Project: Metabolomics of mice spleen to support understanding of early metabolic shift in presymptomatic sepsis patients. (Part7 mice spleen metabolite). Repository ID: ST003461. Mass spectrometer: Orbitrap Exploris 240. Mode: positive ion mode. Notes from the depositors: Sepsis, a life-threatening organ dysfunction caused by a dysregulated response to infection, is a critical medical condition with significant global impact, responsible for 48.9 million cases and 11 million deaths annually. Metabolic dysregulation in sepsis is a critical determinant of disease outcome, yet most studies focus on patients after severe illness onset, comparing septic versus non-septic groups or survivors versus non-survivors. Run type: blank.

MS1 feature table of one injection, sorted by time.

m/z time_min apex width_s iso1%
136.062 0.05 3.8e4 69 -
183.102 0.05 3.2e4 61 -
101.060 0.07 3.2e4 21 -
201.123 0.07 2.8e4 62 -
172.133 0.07 2.2e4 32 -
142.086 0.08 2.7e4 26 -
152.107 0.08 2.6e4 8 -
269.211 0.08 2.3e4 38 -
243.195 0.09 3.7e4 79 -
134.081 0.09 3.0e4 63 -
262.916 0.09 2.7e4 9 -
88.112 0.09 2.0e4 5 -
253.216 0.10 2.3e4 77 -
111.117 0.10 2.2e4 8 -
347.817 0.10 2.0e4 7 -
300.290 0.12 3.2e4 56 -
116.107 0.12 2.7e4 24 -
131.950 0.13 3.5e4 23 -
204.226 0.13 2.7e4 21 -
161.096 0.14 2.8e4 79 -
231.170 0.14 2.5e4 26 -
243.123 0.14 2.2e4 76 -
499.827 0.15 4.0e4 13 -
134.959 0.15 2.9e4 14 -
314.850 0.15 2.7e4 17 -
289.893 0.15 2.1e4 10 -
481.818 0.16 5.3e4 56 -
102.970 0.16 3.6e4 6 -
476.816 0.16 2.8e4 26 -
364.834 0.16 2.7e4 8 -
376.820 0.16 2.7e4 13 -
495.741 0.16 2.3e4 36 -
205.086 0.16 2.2e4 78 -
498.844 0.16 2.0e4 4 -
96.982 0.17 2.1e5 31 -
88.968 0.17 1.7e5 14 -
103.979 0.17 8.3e4 26 -
281.912 0.17 6.4e4 20 -
145.967 0.17 5.5e4 15 -
100.932 0.17 4.1e4 28 -
